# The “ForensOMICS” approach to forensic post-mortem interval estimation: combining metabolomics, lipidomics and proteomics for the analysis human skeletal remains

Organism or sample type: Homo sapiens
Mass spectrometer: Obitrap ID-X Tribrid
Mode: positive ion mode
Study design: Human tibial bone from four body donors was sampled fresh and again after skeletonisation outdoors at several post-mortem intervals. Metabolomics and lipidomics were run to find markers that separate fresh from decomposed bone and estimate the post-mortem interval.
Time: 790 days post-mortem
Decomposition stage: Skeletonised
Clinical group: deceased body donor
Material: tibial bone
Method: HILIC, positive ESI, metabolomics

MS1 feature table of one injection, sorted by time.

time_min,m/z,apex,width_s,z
9.98,566.292,5.2e4,5,-
9.98,510.266,4.7e4,4,-
9.99,398.203,2.3e5,5,1
9.99,287.218,2.1e5,4,1
9.99,393.186,1.4e5,2,-
9.99,453.245,1.1e5,8,1
9.99,356.192,1.1e5,4,-
9.99,253.126,1.1e5,4,-
9.99,359.192,1.1e5,4,-
9.99,392.190,1.0e5,7,-
9.99,437.211,1.0e5,4,-
9.99,324.163,9.5e4,4,-
9.99,475.227,8.9e4,5,1
9.99,429.292,8.7e4,2,-
9.99,591.286,8.3e4,2,-
9.99,590.289,8.2e4,2,-
9.99,226.166,7.5e4,4,-
9.99,594.444,7.2e4,5,-
9.99,464.222,6.8e4,2,-
9.99,231.144,6.6e4,4,-
9.99,456.245,6.6e4,6,-
9.99,254.110,6.2e4,3,-
9.99,532.249,5.9e4,5,-
9.99,430.229,5.2e4,4,-
9.99,792.561,5.2e4,5,-
9.99,727.024,5.1e4,6,-
9.99,265.156,5.1e4,5,-
9.99,381.174,5.0e4,2,-
9.99,256.151,4.9e4,4,2
9.99,578.412,4.7e4,3,-
9.99,550.418,4.4e4,6,-
10.00,378.175,5.8e4,5,-
10.03,372.187,2.4e5,5,1
10.03,382.208,1.3e5,9,1
10.03,469.240,1.1e5,10,1
10.03,531.252,8.8e4,3,-
10.03,357.176,8.6e4,5,-
10.03,404.190,5.6e4,6,-
10.03,386.203,5.0e4,6,-
10.03,394.169,4.6e4,4,-
10.03,352.158,4.5e4,4,-
10.04,509.270,1.1e5,4,-
10.04,435.195,8.1e4,5,-
10.04,343.208,6.4e4,5,-
10.04,301.234,6.3e4,5,-
10.04,370.208,5.3e4,6,-
10.04,520.248,4.6e4,4,-
10.06,301.150,2.8e5,5,1
10.06,413.214,7.2e4,5,1
10.06,323.132,5.7e4,3,-
10.06,269.121,5.6e4,6,-
10.08,295.137,8.0e4,4,-
10.08,456.256,4.7e4,6,-
10.09,246.144,1.2e5,5,-
10.10,511.297,4.4e4,4,-
10.11,384.271,8.3e4,5,1
10.13,402.198,8.4e4,5,-
10.13,499.250,5.2e4,6,-
10.14,260.171,1.3e5,5,-
10.15,296.132,8.8e4,5,-
10.16,230.197,1.1e5,5,-
10.16,266.110,5.3e4,7,-
10.17,244.128,1.8e5,6,1
10.17,392.190,9.6e4,5,-
10.17,226.165,4.5e4,5,-
10.18,203.040,1.0e5,4,-
10.18,414.198,9.1e4,5,-
10.18,352.158,7.7e4,5,-
10.18,526.261,5.1e4,5,-
10.18,475.227,4.8e4,6,-
10.18,464.222,4.6e4,5,-
10.18,453.245,4.5e4,6,-
10.20,412.218,5.0e4,5,-
10.21,126.054,3.3e5,16,-
10.23,393.185,6.3e4,6,-
10.23,510.266,5.9e4,6,1
10.23,592.280,4.4e4,3,-
10.24,341.125,8.6e4,5,-
10.24,116.070,8.0e4,10,-
10.24,217.055,6.2e4,4,-
10.25,229.118,2.2e5,5,1
10.28,126.054,3.2e5,3,-
10.28,228.181,2.5e5,4,1
10.28,343.208,1.2e5,3,-
10.28,260.123,5.8e4,3,-
10.28,646.467,4.5e4,6,-
10.29,494.811,7.0e4,4,-
10.29,443.224,4.8e4,5,-
10.30,125.986,2.0e5,33,-
10.30,184.985,1.3e5,4,-
10.30,303.883,7.0e4,4,-
10.30,143.958,6.9e4,3,-
10.30,139.987,6.9e4,4,-
10.30,186.980,5.1e4,4,-
10.30,140.995,4.9e4,4,-
10.30,441.245,4.6e4,5,-
10.31,147.076,5.2e4,4,-
10.32,286.139,1.3e5,9,1
10.32,191.040,4.4e4,5,-
10.34,383.192,1.0e5,9,-
10.34,508.324,4.8e4,6,-
10.35,322.148,2.4e5,3,1
10.35,281.121,1.3e5,3,-
10.35,300.166,7.7e4,4,-
10.35,244.128,5.4e4,3,-
10.35,799.555,4.9e4,3,-
10.35,506.232,4.8e4,3,-
10.38,191.466,6.1e4,6,3
10.39,414.245,5.8e4,5,-
10.39,510.266,5.4e4,5,-
10.40,546.263,6.2e4,5,1
10.40,145.169,6.1e4,4,-
10.40,535.259,5.2e4,3,-
10.42,125.986,2.0e5,6,-
10.42,285.155,1.4e5,5,1
10.42,382.256,5.5e4,4,-
10.43,173.461,1.3e5,2,-
10.43,307.137,1.0e5,3,-
10.46,200.175,8.2e4,3,-
10.46,156.149,7.9e4,3,-
10.46,287.218,7.8e4,8,-
10.46,511.250,7.2e4,8,1
10.46,225.095,6.6e4,5,-
10.46,797.496,4.4e4,3,-
10.49,125.986,1.9e5,6,-
10.49,189.086,9.3e4,4,-
10.50,246.155,1.6e5,5,1
10.52,356.192,1.3e5,5,-
10.52,173.460,5.6e4,2,-
10.53,378.174,5.8e4,5,-
10.53,259.139,5.4e4,5,-
10.54,281.121,6.4e4,5,-
10.59,317.192,1.1e5,4,1
10.59,501.245,9.7e4,3,1
10.62,510.266,5.4e4,7,-
10.65,283.187,1.5e5,5,1
10.66,398.203,5.8e4,4,-
10.66,357.176,5.0e4,7,-
10.66,258.109,4.6e4,4,-
10.66,203.102,4.4e4,5,-
10.67,281.121,6.6e4,4,-
10.69,344.240,4.6e4,7,-
10.70,453.292,5.7e4,4,-
10.72,220.105,8.3e4,5,-
10.72,342.176,6.9e4,5,1
10.72,439.229,5.7e4,8,-
10.73,125.986,2.5e5,11,-
10.73,154.133,1.6e5,5,1
10.73,534.050,5.2e4,2,3
10.73,879.609,4.6e4,4,-
10.76,345.224,5.8e4,5,-
10.77,125.986,2.4e5,7,-
10.77,535.399,8.3e4,62,-
10.77,748.535,7.1e4,11,-
10.77,857.597,5.0e4,4,-
10.77,413.214,4.9e4,5,-
10.78,112.087,6.8e4,6,-
10.81,356.240,7.6e4,6,-
10.82,505.389,9.7e4,9,-
10.82,733.516,7.9e4,36,-
10.82,379.209,7.3e4,4,-
10.82,563.067,6.7e4,3,-
10.82,668.480,4.5e4,5,-
10.84,188.175,8.5e4,4,-
10.85,173.462,5.5e4,5,-
10.86,558.265,6.6e4,5,1
10.88,202.166,2.6e5,5,1
10.88,257.196,8.1e4,5,-
10.88,799.555,5.5e4,2,-
10.88,770.548,5.4e4,7,2
10.88,257.171,5.1e4,9,-
10.88,508.659,4.5e4,3,-
10.91,552.685,5.3e4,5,-
10.95,494.811,8.2e4,4,-
10.96,338.143,5.0e4,5,-
10.97,125.986,2.5e5,5,-
10.97,131.129,6.2e4,5,-
10.98,285.202,8.5e4,5,-
10.98,259.187,4.5e4,5,-
10.99,521.334,4.5e4,34,-
11.00,356.240,8.7e4,3,-
11.00,734.018,6.9e4,31,-
11.00,174.160,5.0e4,5,-
11.03,186.134,5.3e4,6,-
11.07,125.986,3.1e5,5,-
11.08,703.506,2.7e5,6,2
11.08,432.279,2.6e5,49,1
11.08,659.480,2.5e5,21,-
11.08,520.331,2.4e5,3,-
11.08,476.306,2.4e5,57,-
11.08,637.467,2.4e5,24,2
11.08,388.254,2.3e5,145,1
11.08,726.020,2.1e5,2,-
11.08,593.440,2.1e5,90,2
11.08,549.415,1.9e5,3,2
11.08,681.994,1.7e5,25,1
11.08,769.544,1.6e5,3,-
11.08,328.232,1.6e5,6,1
11.08,527.401,1.6e5,4,2
11.08,220.150,1.5e5,5,3
11.08,748.033,1.5e5,11,-
11.08,645.464,1.3e5,42,2
11.08,416.285,1.3e5,2,-
11.08,689.490,1.3e5,3,-
11.08,608.384,1.3e5,23,-
11.08,579.425,1.2e5,31,1
11.08,711.503,1.2e5,6,-
11.08,372.259,1.2e5,3,-
11.08,792.059,1.1e5,2,-
11.08,667.477,1.1e5,23,2
11.08,652.410,1.1e5,6,1
11.08,813.571,1.1e5,2,2
11.08,460.311,9.1e4,3,-
11.08,557.412,9.0e4,27,-
11.08,284.206,8.0e4,10,-
11.08,665.418,8.0e4,3,1
11.08,740.462,7.8e4,2,-
11.08,696.436,7.6e4,57,-
11.08,240.180,7.4e4,6,-
11.08,709.444,7.1e4,2,2
11.08,505.890,7.0e4,3,-
11.08,504.337,6.9e4,2,-
11.08,835.584,6.4e4,3,2
11.08,572.431,6.4e4,2,-
11.08,857.597,5.9e4,3,2
11.08,538.010,5.6e4,2,-
11.08,218.222,5.6e4,5,-
11.08,565.360,5.5e4,2,-
11.08,533.716,5.4e4,7,-
11.08,552.350,5.4e4,3,-
11.08,548.392,5.3e4,5,-
11.08,778.043,5.2e4,3,2
11.08,687.933,5.2e4,3,-
11.08,607.428,5.0e4,2,-
11.08,535.900,5.0e4,11,-
11.08,513.887,4.8e4,3,-
11.08,548.362,4.7e4,2,-
11.08,423.274,4.7e4,13,-
11.08,599.378,4.6e4,5,-
11.08,424.896,4.6e4,17,-
11.08,992.742,4.5e4,3,-
11.08,879.610,4.5e4,3,2
11.08,469.360,4.5e4,3,1
11.08,379.249,4.4e4,6,-
11.08,464.373,4.4e4,3,-
11.09,755.529,6.8e4,4,1
11.09,173.461,5.4e4,3,-
11.09,816.638,4.5e4,5,1
11.15,401.261,6.1e4,12,-
11.15,342.224,4.5e4,5,-
11.16,367.121,7.1e4,4,-
11.18,563.402,5.5e4,9,-
11.19,259.187,1.9e5,6,1
11.20,125.986,2.8e5,3,1
11.20,433.092,5.4e4,4,-
11.20,578.077,4.4e4,8,-
11.21,365.105,7.2e4,5,-
11.28,125.986,2.9e5,12,-
11.29,301.197,5.3e4,5,-
11.45,494.811,1.2e5,2,-
11.45,471.795,9.0e4,2,-
11.48,356.909,6.2e4,35,-
11.57,220.934,1.3e5,133,-
11.74,494.811,3.0e5,3,1
11.74,303.883,2.1e5,3,-
11.74,471.795,1.9e5,2,-
11.74,470.811,1.0e5,2,-
11.74,453.784,6.3e4,3,-
11.74,161.969,5.3e4,3,-
11.74,184.985,1.7e5,3,-
11.74,139.987,1.0e5,2,-
11.74,143.959,8.2e4,2,-
11.74,186.980,7.1e4,3,-
11.74,306.892,6.0e4,3,-
11.74,140.995,6.0e4,3,-
11.74,492.816,4.6e4,3,-
11.80,202.227,1.8e5,5,1
11.86,471.795,3.0e5,2,1
11.86,470.811,1.3e5,2,1
11.86,453.784,1.0e5,2,-
11.86,489.805,1.0e5,4,-
11.86,570.711,9.2e4,4,-
11.86,492.815,8.8e4,5,-
11.86,512.821,6.6e4,2,-
11.86,469.799,5.7e4,5,-
11.86,587.738,5.4e4,3,-
11.86,521.771,4.4e4,8,-
11.92,453.784,5.6e4,2,-
11.94,174.134,9.5e4,6,-
12.07,343.874,5.7e4,38,-
12.08,130.159,3.0e5,116,-
12.23,494.810,2.7e5,2,1
12.23,303.883,2.0e5,4,-
12.23,471.794,1.7e5,2,-
12.23,139.987,1.2e5,15,-
12.23,470.811,6.7e4,9,-
12.23,392.815,6.3e4,2,-
12.23,453.784,6.2e4,2,-
12.23,492.816,5.5e4,2,-
12.23,350.892,5.0e4,79,-
12.23,282.904,4.9e4,48,-
12.23,489.805,4.6e4,2,-
12.23,570.711,4.5e4,3,-
12.41,294.877,5.3e4,15,-
12.42,152.947,6.1e4,110,-
12.47,362.865,4.7e4,14,-
12.51,287.860,4.6e4,33,-
12.53,164.920,1.0e5,24,-
12.53,226.890,5.8e4,18,-
12.61,248.021,6.3e4,6,-
12.61,482.964,4.8e4,7,-
12.61,363.015,4.6e4,6,-
12.63,381.874,1.0e5,8,-
12.63,121.966,8.4e4,126,-
12.63,292.941,7.4e4,15,-
12.63,252.976,7.4e4,7,-
12.63,481.902,5.5e4,8,-
12.63,367.971,5.1e4,7,-
12.63,386.829,4.9e4,11,-
12.63,269.925,4.9e4,15,-
12.64,366.909,1.2e5,9,-
12.64,257.932,5.1e4,11,-
12.65,486.858,5.9e4,11,-
12.67,103.955,4.4e4,72,-
12.68,142.938,1.6e5,26,-
12.69,371.864,8.2e4,17,-
12.69,491.813,5.4e4,7,1
12.74,376.820,6.6e4,15,-
12.74,382.837,5.8e4,15,-
12.76,262.887,1.4e5,22,-
12.77,297.897,6.9e4,24,-
12.86,164.920,9.6e4,14,-
12.91,128.019,1.9e5,4,-
12.95,112.006,4.6e4,14,-
12.97,202.997,1.2e5,13,-
12.98,128.019,3.0e5,8,1
12.98,110.008,2.9e5,13,1
12.99,239.966,5.3e4,15,-
13.19,118.086,2.5e5,26,-
13.24,128.019,1.2e5,18,-
13.30,226.890,5.9e4,39,-
13.30,294.877,4.5e4,35,-
13.31,303.883,4.9e4,15,-
13.38,494.810,4.8e4,13,-
13.40,118.086,2.3e5,17,-
13.53,288.921,8.3e4,31,-
13.65,177.948,5.0e4,24,-
13.66,548.776,4.4e4,26,-
13.70,672.777,4.4e4,20,-
13.72,480.849,7.9e4,39,-
13.72,250.938,6.5e4,23,-
13.72,461.802,5.5e4,19,-
13.73,344.875,2.8e5,16,-
13.73,474.832,2.6e5,14,1
13.73,412.862,2.0e5,24,-
13.73,385.901,1.4e5,16,1
13.73,542.819,1.1e5,20,-
13.73,604.789,1.1e5,11,1
13.73,448.833,7.2e4,23,-
13.73,516.820,6.3e4,26,-
13.73,275.887,5.9e4,36,-
13.73,391.858,5.7e4,16,-
13.73,318.875,5.0e4,23,-
13.73,734.746,5.0e4,9,-
13.74,362.885,2.1e5,17,1
13.75,129.979,9.8e4,20,-
13.75,185.023,4.4e4,14,-
13.76,112.978,6.4e4,20,-
13.76,129.981,5.4e4,23,-
13.77,273.954,7.6e4,20,-
13.77,386.863,6.2e4,45,-
13.77,144.992,5.6e4,20,-
13.77,162.007,5.1e4,25,-
13.77,316.913,4.9e4,36,-
13.77,578.790,4.5e4,14,-
13.77,102.970,7.5e4,28,-
13.87,307.905,8.8e4,31,-
13.87,300.914,5.5e4,31,-
14.09,118.086,2.0e5,10,-
14.30,184.985,7.7e4,5,-
14.30,139.987,5.0e4,5,-
14.38,118.086,1.8e5,14,-
14.43,127.058,8.8e4,82,-
14.74,121.966,9.2e4,106,-
